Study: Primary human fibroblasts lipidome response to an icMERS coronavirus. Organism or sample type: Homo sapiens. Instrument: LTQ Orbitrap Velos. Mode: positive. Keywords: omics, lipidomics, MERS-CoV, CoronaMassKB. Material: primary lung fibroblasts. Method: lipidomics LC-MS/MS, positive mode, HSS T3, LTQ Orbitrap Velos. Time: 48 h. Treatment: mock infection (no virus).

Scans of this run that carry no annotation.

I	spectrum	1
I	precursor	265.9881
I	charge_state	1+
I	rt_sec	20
|mass/charge|Height|
|:---|:---|
|257.817|112|
|255.967|104|
|250.286|174|
|249.266|999|
|241.802|109|
|221.133|190|
|217.063|112|
|211.201|152|
|207.058|249|
|203.164|161|
|193.057|173|
|186.810|101|
|169.069|157|
|161.030|182|
//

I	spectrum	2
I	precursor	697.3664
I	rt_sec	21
|mass/charge|Height|
|:---|:---|
|688.499|824|
|680.488|925|
|678.776|999|
|670.727|682|
|664.856|890|
|652.856|697|
|640.954|841|
|634.872|580|
|612.996|727|
|599.424|755|
|570.793|786|
|547.991|558|
|305.331|818|
|222.771|660|
//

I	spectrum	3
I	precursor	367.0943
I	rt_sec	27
|mass/charge|Height|
|:---|:---|
|350.150|116|
|349.331|441|
|344.773|117|
|340.125|623|
|330.977|141|
|325.175|115|
|324.239|87|
|309.133|999|
|308.078|123|
|285.245|85|
|283.045|162|
|180.090|128|
|179.130|91|
|128.938|225|
//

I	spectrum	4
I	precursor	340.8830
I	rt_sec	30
|mass/charge|Height|
|:---|:---|
|340.884|103|
|234.917|315|
|164.921|48|
|128.953|999|
//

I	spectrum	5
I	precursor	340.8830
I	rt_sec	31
|mass/charge|Height|
|:---|:---|
|326.129|207|
|323.348|999|
|305.339|505|
|302.855|241|
|296.959|160|
|268.859|432|
|266.964|277|
|260.970|257|
|258.790|172|
|256.960|176|
|234.929|200|
|199.252|246|
|153.105|194|
|111.012|170|
//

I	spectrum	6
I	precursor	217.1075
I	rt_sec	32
|mass/charge|Height|
|:---|:---|
|217.107|53|
|200.146|108|
|199.095|705|
|191.850|47|
|189.230|95|
|173.088|999|
|159.084|70|
|157.129|167|
//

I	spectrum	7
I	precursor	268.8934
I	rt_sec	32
|mass/charge|Height|
|:---|:---|
|252.090|112|
|251.174|999|
|249.963|106|
|245.262|67|
|243.019|77|
|228.094|87|
|213.007|68|
|209.139|102|
|195.128|193|
|186.891|87|
|181.222|170|
|169.217|89|
|155.170|91|
|127.085|121|
//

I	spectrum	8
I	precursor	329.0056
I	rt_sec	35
|mass/charge|Height|
|:---|:---|
|311.993|139|
|311.042|168|
|301.272|70|
|293.893|76|
|283.254|75|
|266.074|86|
|255.059|76|
|252.984|999|
|250.990|466|
|244.975|93|
|244.036|74|
|209.121|145|
|176.983|90|
|174.978|137|
//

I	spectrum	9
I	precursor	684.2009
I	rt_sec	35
|mass/charge|Height|
|:---|:---|
|666.484|147|
|651.481|59|
|648.041|46|
|640.041|156|
|585.312|52|
|558.753|62|
|445.179|80|
|429.127|999|
|427.893|58|
|359.061|221|
|355.073|178|
|341.287|101|
|322.277|53|
|273.832|49|
//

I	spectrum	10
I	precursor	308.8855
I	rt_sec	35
|mass/charge|Height|
|:---|:---|
|292.255|280|
|291.228|999|
|290.336|331|
|265.045|307|
|249.182|274|
|237.139|290|
|226.996|195|
|221.181|148|
|218.134|125|
|170.928|127|
|161.917|139|
|160.077|143|
|144.842|163|
|104.098|122|
//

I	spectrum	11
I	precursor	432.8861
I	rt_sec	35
|mass/charge|Height|
|:---|:---|
|416.393|120|
|415.265|381|
|403.063|115|
|389.403|104|
|373.136|145|
|348.954|115|
|347.826|116|
|343.096|84|
|327.225|117|
|323.018|432|
|320.985|999|
|318.968|106|
|253.887|86|
|190.041|79|
//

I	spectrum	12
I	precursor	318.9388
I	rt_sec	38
|mass/charge|Height|
|:---|:---|
|301.885|105|
|300.836|999|
|290.025|89|
|277.028|42|
|274.032|91|
|273.194|52|
|260.023|96|
|258.960|210|
|245.091|66|
|234.897|104|
|207.147|42|
|190.104|43|
|137.036|47|
//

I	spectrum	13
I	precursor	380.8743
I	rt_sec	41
|mass/charge|Height|
|:---|:---|
|364.069|277|
|363.119|999|
|362.291|207|
|355.038|164|
|345.420|201|
|341.249|172|
|337.139|180|
|334.342|259|
|323.028|239|
|321.333|177|
|320.688|490|
|317.206|136|
|291.019|135|
|181.984|251|
//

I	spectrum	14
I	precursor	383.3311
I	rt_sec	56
|mass/charge|Height|
|:---|:---|
|365.904|564|
|365.159|999|
|355.399|155|
|347.082|160|
|327.143|226|
|324.761|242|
|323.089|606|
|301.219|176|
|299.095|365|
|271.247|211|
|255.204|148|
|253.205|253|
|247.225|243|
|163.135|182|
//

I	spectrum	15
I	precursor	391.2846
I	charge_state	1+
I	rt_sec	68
|mass/charge|Height|
|:---|:---|
|372.994|55|
|331.214|52|
|279.148|999|
|261.252|139|
|167.078|208|
|148.992|974|
|113.073|430|
|71.091|135|
//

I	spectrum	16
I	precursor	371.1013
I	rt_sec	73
|mass/charge|Height|
|:---|:---|
|355.137|999|
|353.293|66|
|326.851|72|
|326.244|44|
|311.122|129|
|282.883|46|
|259.209|479|
|241.130|141|
|223.067|63|
|183.138|53|
|147.069|107|
|129.011|210|
|101.128|50|
|91.113|53|
//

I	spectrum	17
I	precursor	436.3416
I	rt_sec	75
|mass/charge|Height|
|:---|:---|
|419.309|73|
|392.319|61|
|391.360|999|
|390.385|118|
|389.667|57|
|379.115|66|
|358.995|53|
|354.985|45|
|351.071|47|
|323.038|87|
|313.247|41|
|282.187|59|
|197.154|52|
//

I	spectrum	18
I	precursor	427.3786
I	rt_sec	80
|mass/charge|Height|
|:---|:---|
|409.875|48|
|409.041|79|
|396.009|68|
|367.113|65|
|315.296|267|
|297.142|65|
|287.239|152|
|269.222|999|
|203.236|153|
|185.085|177|
|141.085|58|
|129.026|163|
|111.053|50|
//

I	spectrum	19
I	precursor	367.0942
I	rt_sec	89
|mass/charge|Height|
|:---|:---|
|349.219|213|
|341.958|67|
|340.082|483|
|308.986|999|
|307.253|118|
|284.975|56|
//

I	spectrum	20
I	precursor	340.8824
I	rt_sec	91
|mass/charge|Height|
|:---|:---|
|323.952|135|
|323.086|999|
|321.895|66|
|309.218|90|
|305.253|103|
|299.011|77|
|296.894|230|
|283.338|175|
|279.204|436|
|267.237|205|
|263.213|65|
|261.034|150|
|207.862|65|
|183.026|165|
//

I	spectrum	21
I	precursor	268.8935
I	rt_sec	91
|mass/charge|Height|
|:---|:---|
|252.219|156|
|251.128|999|
|233.150|353|
|223.129|181|
|215.208|85|
|211.158|131|
|210.112|65|
|209.114|138|
|177.146|62|
|163.157|99|
|128.930|116|
|109.123|69|
//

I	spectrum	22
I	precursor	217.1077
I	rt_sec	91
|mass/charge|Height|
|:---|:---|
|199.116|476|
|189.171|78|
|173.084|999|
|156.834|260|
|155.088|967|
|130.152|302|
|115.152|122|
|111.066|283|
|83.009|44|
//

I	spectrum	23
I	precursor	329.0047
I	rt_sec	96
|mass/charge|Height|
|:---|:---|
|311.302|219|
|269.188|139|
|257.107|51|
|255.196|63|
|253.082|999|
|251.035|541|
|197.210|45|
|177.127|69|
|175.104|80|
|165.150|44|
|137.058|72|
|125.021|40|
//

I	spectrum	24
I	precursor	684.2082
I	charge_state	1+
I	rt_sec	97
|mass/charge|Height|
|:---|:---|
|667.776|54|
|658.375|91|
|657.253|50|
|654.213|55|
|640.066|101|
|599.281|67|
|544.957|87|
|539.965|45|
|433.455|42|
|429.153|999|
|359.194|100|
|355.221|285|
|341.098|162|
|221.169|43|
//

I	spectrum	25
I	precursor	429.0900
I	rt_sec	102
|mass/charge|Height|
|:---|:---|
|412.035|67|
|410.993|128|
|407.474|69|
|402.104|132|
|371.075|110|
|359.001|392|
|342.126|61|
|341.131|844|
|318.965|999|
|300.761|64|
|288.896|101|
|270.245|88|
|209.859|61|
|208.910|221|
//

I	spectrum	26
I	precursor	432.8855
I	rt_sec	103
|mass/charge|Height|
|:---|:---|
|416.400|149|
|415.483|451|
|388.958|174|
|387.388|114|
|372.945|227|
|363.117|151|
|361.349|104|
|333.253|141|
|323.014|782|
|320.993|999|
|319.043|141|
|288.338|105|
|210.972|259|
|209.031|132|
//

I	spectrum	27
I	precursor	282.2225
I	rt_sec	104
|mass/charge|Height|
|:---|:---|
|265.116|999|
|264.042|830|
|254.901|360|
|253.047|326|
|251.942|642|
|247.130|381|
|246.151|750|
|240.919|431|
|240.267|550|
|226.089|759|
|164.886|705|
|153.116|311|
|138.007|370|
|98.960|580|
//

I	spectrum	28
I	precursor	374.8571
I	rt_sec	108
|mass/charge|Height|
|:---|:---|
|359.176|165|
|357.049|999|
|333.101|171|
|329.332|203|
|314.953|205|
|301.020|183|
|293.004|109|
|290.064|109|
|274.998|133|
|270.260|278|
|269.097|196|
|244.158|124|
|215.064|157|
|197.990|121|
//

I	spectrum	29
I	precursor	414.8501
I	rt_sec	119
|mass/charge|Height|
|:---|:---|
|397.321|999|
|371.216|656|
|355.080|659|
|352.050|143|
|351.309|186|
|331.955|195|
|330.078|261|
|322.964|280|
|267.261|203|
|259.187|304|
|240.884|172|
|219.125|178|
|191.127|265|
|128.926|164|
//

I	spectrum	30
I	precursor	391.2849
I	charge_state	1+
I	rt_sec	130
|mass/charge|Height|
|:---|:---|
|373.112|43|
|364.937|42|
|279.118|999|
|261.190|132|
|167.003|130|
|148.956|824|
|113.074|321|
//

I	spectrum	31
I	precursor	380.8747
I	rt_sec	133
|mass/charge|Height|
|:---|:---|
|364.066|374|
|362.935|999|
|354.983|484|
|337.003|503|
|335.360|201|
|322.957|699|
|321.050|143|
|303.265|157|
|296.154|245|
|285.251|347|
|251.269|134|
|223.102|206|
|165.142|147|
|161.994|214|
//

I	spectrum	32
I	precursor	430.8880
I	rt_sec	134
|mass/charge|Height|
|:---|:---|
|414.077|110|
|413.172|140|
|408.863|109|
|386.922|103|
|385.689|107|
|373.188|298|
|372.284|136|
|371.202|86|
|343.103|375|
|336.014|61|
|321.066|999|
|318.936|512|
|211.039|129|
|208.947|82|
//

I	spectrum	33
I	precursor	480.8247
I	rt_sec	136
|mass/charge|Height|
|:---|:---|
|462.887|999|
|458.973|128|
|451.366|154|
|444.741|242|
|436.808|411|
|422.651|289|
|421.012|556|
|406.250|138|
|399.253|148|
|397.992|179|
|392.035|180|
|348.345|161|
|338.961|130|
|323.056|159|
//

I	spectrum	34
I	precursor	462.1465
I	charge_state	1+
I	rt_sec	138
|mass/charge|Height|
|:---|:---|
|445.152|999|
|444.320|216|
|417.340|113|
|403.073|48|
|399.199|68|
|377.173|71|
|363.280|42|
|358.155|56|
|281.133|57|
//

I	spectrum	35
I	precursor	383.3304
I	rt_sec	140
|mass/charge|Height|
|:---|:---|
|365.003|999|
|355.407|265|
|347.143|425|
|339.007|479|
|328.238|346|
|327.192|767|
|322.915|850|
|309.197|546|
|299.195|369|
|251.111|296|
|247.284|302|
|195.068|242|
|193.053|347|
|119.063|195|
//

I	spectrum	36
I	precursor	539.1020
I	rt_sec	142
|mass/charge|Height|
|:---|:---|
|536.158|117|
|531.626|154|
|530.425|999|
|522.146|393|
|521.088|351|
|507.818|68|
|506.252|181|
|495.540|70|
|494.873|128|
|481.275|81|
|475.001|68|
|445.428|65|
|283.086|74|
|281.222|65|
//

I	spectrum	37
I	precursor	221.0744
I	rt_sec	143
|mass/charge|Height|
|:---|:---|
|218.209|103|
|203.090|999|
|195.225|89|
|178.088|152|
|165.100|324|
|163.132|88|
|139.049|133|
|128.946|55|
|125.140|146|
|123.103|45|
|119.104|56|
//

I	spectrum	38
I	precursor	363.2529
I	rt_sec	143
|mass/charge|Height|
|:---|:---|
|346.155|843|
|345.070|765|
|336.938|194|
|327.297|172|
|319.023|250|
|303.175|161|
|301.159|189|
|279.060|95|
|265.019|218|
|260.976|180|
|251.235|172|
|247.128|999|
|237.247|92|
|99.094|231|
//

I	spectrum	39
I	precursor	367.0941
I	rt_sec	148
|mass/charge|Height|
|:---|:---|
|349.225|209|
|340.184|396|
|336.164|50|
|321.298|55|
|309.048|999|
|308.295|67|
|307.119|121|
|277.089|41|
|268.985|76|
|231.005|91|
|214.208|41|
|139.020|43|
//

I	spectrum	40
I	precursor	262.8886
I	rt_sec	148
|mass/charge|Height|
|:---|:---|
|244.980|711|
|240.110|54|
|221.103|73|
|202.991|130|
|167.217|63|
|164.859|999|
|142.938|227|
|141.030|45|
|135.154|59|
|132.139|124|
//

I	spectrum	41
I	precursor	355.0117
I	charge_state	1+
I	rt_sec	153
|mass/charge|Height|
|:---|:---|
|338.312|168|
|337.137|834|
|336.309|111|
|327.229|104|
|323.078|121|
|313.124|103|
|311.099|98|
|310.293|119|
|309.073|999|
|295.052|424|
|293.158|226|
|286.903|92|
|277.269|95|
|247.151|168|
//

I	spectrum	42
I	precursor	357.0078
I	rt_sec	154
|mass/charge|Height|
|:---|:---|
|348.848|430|
|340.264|93|
|339.100|999|
|321.091|77|
|313.327|100|
|312.298|155|
|311.100|599|
|300.369|80|
|297.070|196|
|295.100|90|
|257.222|112|
|255.229|94|
|247.171|235|
|245.238|110|
//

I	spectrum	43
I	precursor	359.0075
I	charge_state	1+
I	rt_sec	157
|mass/charge|Height|
|:---|:---|
|350.363|108|
|342.202|538|
|341.169|999|
|340.286|94|
|331.132|121|
|328.670|75|
|324.189|57|
|323.403|113|
|315.148|145|
|313.012|410|
|299.101|165|
|297.032|117|
|295.303|140|
|242.099|110|
//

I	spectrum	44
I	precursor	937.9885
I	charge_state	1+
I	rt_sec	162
|mass/charge|Height|
|:---|:---|
|938.000|574|
|920.735|999|
|919.689|617|
|893.621|196|
|879.617|467|
|866.289|527|
|857.801|472|
|792.696|247|
|694.390|242|
|670.549|356|
|618.374|262|
|597.207|250|
|585.408|281|
|581.511|196|
//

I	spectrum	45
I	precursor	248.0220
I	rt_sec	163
|mass/charge|Height|
|:---|:---|
|231.176|544|
|230.142|999|
|220.187|297|
|216.080|146|
|213.139|214|
|212.110|102|
|203.173|164|
|202.199|246|
|190.074|46|
|188.117|68|
|174.109|48|
|168.002|59|
|116.119|43|
//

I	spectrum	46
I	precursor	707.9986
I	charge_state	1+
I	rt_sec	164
|mass/charge|Height|
|:---|:---|
|698.978|153|
|691.546|999|
|690.508|659|
|689.470|178|
|676.447|75|
|673.473|508|
|672.653|100|
|663.460|268|
|645.511|80|
|631.549|77|
|627.440|112|
|613.171|95|
|487.397|127|
|445.122|94|
//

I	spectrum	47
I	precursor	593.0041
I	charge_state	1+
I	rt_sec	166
|mass/charge|Height|
|:---|:---|
|584.835|91|
|576.414|317|
|575.425|999|
|574.522|267|
|567.000|73|
|560.415|64|
|558.385|74|
|557.532|118|
|549.277|96|
|548.417|269|
|547.420|303|
|532.391|61|
|530.342|278|
|529.260|555|
//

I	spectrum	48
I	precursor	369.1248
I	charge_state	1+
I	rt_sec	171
|mass/charge|Height|
|:---|:---|
|337.139|224|
|234.061|70|
|208.096|174|
|161.976|999|
|160.969|196|
|159.982|240|
//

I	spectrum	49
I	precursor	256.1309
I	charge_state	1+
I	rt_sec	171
|mass/charge|Height|
|:---|:---|
|256.131|209|
|174.149|999|
|156.138|118|
//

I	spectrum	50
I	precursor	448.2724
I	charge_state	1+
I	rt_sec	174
|mass/charge|Height|
|:---|:---|
|439.947|404|
|439.118|253|
|432.212|107|
|431.284|786|
|430.376|999|
|429.501|211|
|416.326|117|
|413.287|128|
|403.183|772|
|385.372|750|
|367.344|119|
|355.650|123|
|291.131|908|
|137.090|122|
//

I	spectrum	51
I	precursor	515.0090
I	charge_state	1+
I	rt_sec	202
|mass/charge|Height|
|:---|:---|
|268.998|466|
|186.995|999|
|104.992|338|
//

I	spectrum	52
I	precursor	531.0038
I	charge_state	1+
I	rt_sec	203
|mass/charge|Height|
|:---|:---|
|268.999|260|
|241.004|88|
|226.988|999|
|186.995|277|
|144.985|166|
|128.953|60|
|104.992|98|
//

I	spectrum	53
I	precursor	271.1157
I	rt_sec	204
|mass/charge|Height|
|:---|:---|
|271.115|573|
|197.079|276|
|137.057|46|
|128.953|999|
|123.042|80|
|106.996|57|
|104.992|106|
//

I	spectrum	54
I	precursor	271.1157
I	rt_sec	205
|mass/charge|Height|
|:---|:---|
|253.188|293|
|239.131|60|
|197.051|999|
|189.034|264|
|186.975|105|
|183.031|60|
|181.100|54|
|179.069|56|
|139.066|59|
|136.958|366|
|128.838|146|
|125.004|80|
|122.924|190|
//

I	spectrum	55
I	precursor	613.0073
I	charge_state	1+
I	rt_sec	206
|mass/charge|Height|
|:---|:---|
|596.393|624|
|591.129|234|
|569.201|446|
|557.464|258|
|555.084|999|
|533.371|228|
|531.149|174|
|474.360|175|
|358.057|472|
|357.240|584|
|356.173|469|
|355.325|376|
|343.217|184|
|271.168|246|
//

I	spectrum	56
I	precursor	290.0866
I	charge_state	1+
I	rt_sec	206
|mass/charge|Height|
|:---|:---|
|290.086|999|
|284.081|37|
|281.721|40|
|272.046|100|
|260.988|63|
|204.913|201|
|169.084|51|
|164.921|106|
|144.927|142|
|128.953|233|
|123.082|41|
|113.936|40|
//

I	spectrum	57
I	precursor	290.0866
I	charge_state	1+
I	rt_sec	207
|mass/charge|Height|
|:---|:---|
|274.025|109|
|273.094|686|
|272.219|381|
|245.157|746|
|244.245|141|
|233.120|153|
|227.188|999|
|213.077|132|
|204.956|216|
|201.118|162|
|158.916|308|
|146.173|177|
|129.068|100|
|109.004|176|
//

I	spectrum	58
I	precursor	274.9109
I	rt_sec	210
|mass/charge|Height|
|:---|:---|
|258.146|847|
|240.125|602|
|229.273|956|
|228.285|466|
|222.123|470|
|217.208|999|
|193.092|335|
|191.110|352|
|190.217|241|
|187.127|478|
|173.043|284|
|128.867|260|
|107.120|386|
|95.101|272|
//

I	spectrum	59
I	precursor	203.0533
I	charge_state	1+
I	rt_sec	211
|mass/charge|Height|
|:---|:---|
|187.154|48|
|186.096|282|
|185.194|921|
|171.100|999|
|167.025|107|
|161.129|350|
|157.041|406|
|155.080|92|
|143.986|174|
|143.109|780|
|118.100|168|
|116.022|669|
//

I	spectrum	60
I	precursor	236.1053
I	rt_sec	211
|mass/charge|Height|
|:---|:---|
|236.105|999|
|219.102|165|
|178.063|106|
|177.055|9|
|150.031|7|
|138.128|9|
|128.954|8|
|97.088|66|
//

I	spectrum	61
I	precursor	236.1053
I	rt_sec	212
|mass/charge|Height|
|:---|:---|
|219.965|72|
|219.102|999|
|218.114|72|
|178.127|77|
|159.141|104|
|97.117|89|
//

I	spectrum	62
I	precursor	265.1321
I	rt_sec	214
|mass/charge|Height|
|:---|:---|
|247.212|999|
|237.122|95|
|222.071|64|
|206.252|74|
|191.024|86|
|185.042|77|
|183.074|96|
|181.213|70|
|175.191|215|
|162.968|76|
|160.021|73|
|144.141|153|
|128.938|87|
|87.120|73|
//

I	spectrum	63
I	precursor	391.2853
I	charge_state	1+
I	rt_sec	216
|mass/charge|Height|
|:---|:---|
|306.053|67|
|279.180|994|
|261.152|193|
|167.023|259|
|148.949|999|
|113.097|242|
|71.066|87|
//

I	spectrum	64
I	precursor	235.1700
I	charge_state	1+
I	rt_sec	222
|mass/charge|Height|
|:---|:---|
|219.817|78|
|219.113|999|
|218.063|417|
|217.103|339|
|207.106|180|
|203.208|67|
|202.256|86|
|192.145|205|
|179.205|608|
|178.173|314|
|177.175|55|
|175.162|84|
|131.031|107|
|97.101|153|
//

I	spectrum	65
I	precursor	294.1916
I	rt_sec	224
|mass/charge|Height|
|:---|:---|
|285.794|77|
|277.207|245|
|276.195|999|
|262.171|95|
|249.194|256|
|248.157|239|
|230.227|330|
|224.244|81|
|208.150|150|
|174.164|74|
|148.135|118|
|123.062|123|
|108.091|77|
|106.885|100|
//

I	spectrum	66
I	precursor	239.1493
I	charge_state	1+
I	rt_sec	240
|mass/charge|Height|
|:---|:---|
|222.103|347|
|221.091|999|
|211.238|234|
|207.158|299|
|206.147|128|
|203.164|152|
|193.173|273|
|181.113|294|
|179.104|459|
|177.056|226|
|155.102|155|
|151.100|119|
|132.988|507|
|89.064|155|
//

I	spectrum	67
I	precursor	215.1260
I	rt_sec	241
|mass/charge|Height|
|:---|:---|
|197.151|412|
|181.216|164|
|159.081|92|
|154.947|146|
|137.145|110|
|127.086|101|
|123.040|374|
|121.154|285|
|115.015|138|
|109.086|114|
|101.123|122|
|97.016|999|
|95.081|215|
|74.109|83|
//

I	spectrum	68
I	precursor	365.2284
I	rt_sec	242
|mass/charge|Height|
|:---|:---|
|356.665|174|
|348.326|169|
|347.387|999|
|329.237|163|
|320.191|148|
|319.311|226|
|307.187|251|
|305.250|250|
|291.259|147|
|285.109|192|
|268.274|270|
|266.179|160|
|184.992|145|
|170.135|141|
//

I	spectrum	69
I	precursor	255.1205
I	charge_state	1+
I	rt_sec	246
|mass/charge|Height|
|:---|:---|
|237.161|527|
|223.156|82|
|219.248|46|
|209.172|80|
|199.192|112|
|197.160|78|
|195.142|470|
|193.034|59|
|181.071|999|
|167.175|54|
|140.114|242|
|138.068|56|
|137.008|438|
|122.995|494|
//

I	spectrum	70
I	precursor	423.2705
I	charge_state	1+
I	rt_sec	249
|mass/charge|Height|
|:---|:---|
|415.377|293|
|414.509|572|
|406.153|231|
|405.300|999|
|391.110|326|
|365.383|207|
|360.181|180|
|339.060|187|
|326.317|218|
|268.089|218|
|240.287|370|
|156.967|218|
|153.090|303|
|131.033|198|
//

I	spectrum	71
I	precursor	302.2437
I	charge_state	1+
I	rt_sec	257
|mass/charge|Height|
|:---|:---|
|302.245|139|
|287.211|196|
|285.195|761|
|284.286|382|
|267.198|147|
|257.232|339|
|256.221|389|
|239.106|999|
|228.077|114|
|219.073|113|
|214.181|125|
|179.149|153|
|173.070|119|
|98.976|184|
//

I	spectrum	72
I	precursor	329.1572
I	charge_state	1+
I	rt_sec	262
|mass/charge|Height|
|:---|:---|
|311.250|56|
|269.140|53|
|255.110|999|
|253.060|92|
|251.076|54|
|197.048|382|
|195.069|188|
|183.040|213|
|181.025|188|
|136.973|253|
|123.019|114|
//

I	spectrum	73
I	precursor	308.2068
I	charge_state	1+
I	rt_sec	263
|mass/charge|Height|
|:---|:---|
|291.227|227|
|290.238|999|
|276.273|128|
|273.269|292|
|265.111|76|
|263.264|85|
|251.258|66|
|250.107|87|
|245.173|524|
|157.089|80|
|123.039|142|
|115.126|131|
|101.096|539|
|97.103|126|
//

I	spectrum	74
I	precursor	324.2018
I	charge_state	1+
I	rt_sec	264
|mass/charge|Height|
|:---|:---|
|308.093|197|
|307.173|786|
|306.196|999|
|279.291|613|
|267.252|197|
|265.166|260|
|264.136|185|
|249.175|392|
|237.124|277|
|192.929|399|
|173.178|480|
|152.085|227|
|140.070|516|
|118.949|190|
//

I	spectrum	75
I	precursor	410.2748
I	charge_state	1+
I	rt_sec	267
|mass/charge|Height|
|:---|:---|
|392.332|999|
|375.327|215|
|365.294|216|
|347.278|362|
|329.151|765|
|325.221|132|
|313.224|187|
|295.272|380|
|165.030|138|
|140.992|463|
|139.062|157|
|123.021|429|
|111.086|171|
|96.960|253|
//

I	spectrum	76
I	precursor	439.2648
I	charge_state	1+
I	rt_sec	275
|mass/charge|Height|
|:---|:---|
|422.272|400|
|421.235|999|
|404.442|184|
|393.280|191|
|383.222|175|
|381.223|432|
|379.325|447|
|365.300|229|
|363.248|235|
|351.337|538|
|339.094|166|
|293.091|174|
|291.229|280|
|263.302|182|
//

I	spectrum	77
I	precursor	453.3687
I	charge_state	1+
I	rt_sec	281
|mass/charge|Height|
|:---|:---|
|436.386|249|
|435.427|999|
|418.407|47|
|417.413|82|
|244.148|295|
|227.178|297|
|226.154|259|
|210.148|679|
//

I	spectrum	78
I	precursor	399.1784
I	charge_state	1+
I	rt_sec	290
|mass/charge|Height|
|:---|:---|
|382.318|282|
|381.273|652|
|341.297|170|
|325.222|261|
|311.184|540|
|307.245|226|
|299.155|236|
|279.152|204|
|267.114|398|
|255.133|999|
|251.159|580|
|197.065|170|
|195.085|330|
|193.085|267|
//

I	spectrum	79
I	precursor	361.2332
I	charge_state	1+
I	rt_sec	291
|mass/charge|Height|
|:---|:---|
|343.341|563|
|329.208|402|
|316.216|573|
|298.293|704|
|287.205|949|
|271.248|480|
|269.180|999|
|255.221|721|
|229.172|451|
|209.236|267|
|197.141|425|
|195.120|515|
|155.064|509|
|122.953|225|
//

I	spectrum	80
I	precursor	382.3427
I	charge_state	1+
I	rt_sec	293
|mass/charge|Height|
|:---|:---|
|365.297|111|
|350.200|53|
|319.295|57|
|309.194|46|
|308.314|112|
|140.058|999|
//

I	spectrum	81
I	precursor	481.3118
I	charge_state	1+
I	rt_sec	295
|mass/charge|Height|
|:---|:---|
|464.367|163|
|463.283|246|
|436.388|218|
|423.415|999|
|422.439|132|
|421.309|279|
|407.663|106|
|405.277|699|
|399.293|145|
|387.267|508|
|369.276|398|
|353.293|125|
|180.920|115|
|157.048|275|
//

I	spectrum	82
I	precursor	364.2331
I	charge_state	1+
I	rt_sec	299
|mass/charge|Height|
|:---|:---|
|347.307|167|
|346.264|999|
|319.140|310|
|301.180|450|
|290.296|526|
|283.249|108|
|167.182|123|
|165.098|126|
|122.965|226|
|113.078|448|
|111.006|182|
|109.103|122|
|101.045|109|
|99.038|137|
//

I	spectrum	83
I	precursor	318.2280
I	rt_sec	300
|mass/charge|Height|
|:---|:---|
|301.221|346|
|300.198|170|
|283.229|131|
|273.178|539|
|255.149|999|
|218.228|144|
|215.197|149|
|179.138|169|
|157.046|116|
|155.124|144|
|137.099|172|
|123.056|179|
|113.049|182|
|97.123|137|
//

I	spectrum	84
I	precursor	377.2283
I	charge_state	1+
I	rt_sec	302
|mass/charge|Height|
|:---|:---|
|360.191|272|
|359.296|152|
|358.416|65|
|345.320|57|
|332.236|55|
|331.398|55|
|314.258|68|
|313.318|50|
|280.283|49|
|256.272|44|
|210.154|120|
|209.062|999|
|192.184|70|
|191.062|70|
//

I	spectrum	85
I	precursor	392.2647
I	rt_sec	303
|mass/charge|Height|
|:---|:---|
|375.295|232|
|374.342|915|
|357.282|193|
|329.179|999|
|311.289|223|
|295.198|390|
|290.207|220|
|280.205|447|
|279.235|240|
|166.979|183|
|149.003|308|
|113.014|448|
|99.075|288|
|97.090|254|
//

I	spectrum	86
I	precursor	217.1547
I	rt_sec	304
|mass/charge|Height|
|:---|:---|
|200.151|571|
|199.087|807|
|189.063|274|
|185.176|412|
|182.139|123|
|175.115|256|
|173.126|243|
|168.163|114|
|161.018|275|
|157.109|154|
|155.121|226|
|142.034|999|
|103.009|82|
|87.084|330|
//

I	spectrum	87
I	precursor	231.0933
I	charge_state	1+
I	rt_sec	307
|mass/charge|Height|
|:---|:---|
|214.162|374|
|213.086|999|
|203.077|841|
|196.150|74|
|189.180|164|
|185.124|153|
|177.156|109|
|174.977|323|
|171.093|293|
|159.187|317|
|157.042|113|
|127.074|67|
|112.093|116|
|111.061|138|
//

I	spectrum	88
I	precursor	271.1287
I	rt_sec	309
|mass/charge|Height|
|:---|:---|
|254.223|232|
|253.202|747|
|239.123|999|
|235.197|252|
|228.208|105|
|215.133|106|
|211.073|166|
|207.152|102|
|197.141|92|
|183.081|121|
|170.025|536|
|165.085|171|
|155.121|115|
|102.140|131|
//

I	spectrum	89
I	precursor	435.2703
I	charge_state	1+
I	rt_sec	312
|mass/charge|Height|
|:---|:---|
|418.294|263|
|417.288|999|
|401.282|311|
|390.326|405|
|389.305|937|
|375.284|334|
|372.229|385|
|361.308|329|
|351.074|696|
|347.149|355|
|322.894|471|
|321.018|234|
|257.250|294|
|229.124|225|
//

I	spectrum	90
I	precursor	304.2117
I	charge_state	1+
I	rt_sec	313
|mass/charge|Height|
|:---|:---|
|287.245|999|
|286.347|309|
|269.269|247|
|259.231|384|
|245.147|69|
|244.152|219|
|241.106|205|
|231.249|109|
|216.228|165|
|139.130|78|
|113.057|119|
|109.048|70|
|99.015|75|
|95.029|66|
//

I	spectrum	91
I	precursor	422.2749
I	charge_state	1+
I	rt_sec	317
|mass/charge|Height|
|:---|:---|
|405.398|618|
|404.378|502|
|377.322|356|
|359.218|203|
|325.209|547|
|293.103|999|
|292.138|289|
|225.283|401|
|165.208|191|
|153.114|163|
|125.119|171|
|122.981|210|
|113.022|220|
|98.995|206|
//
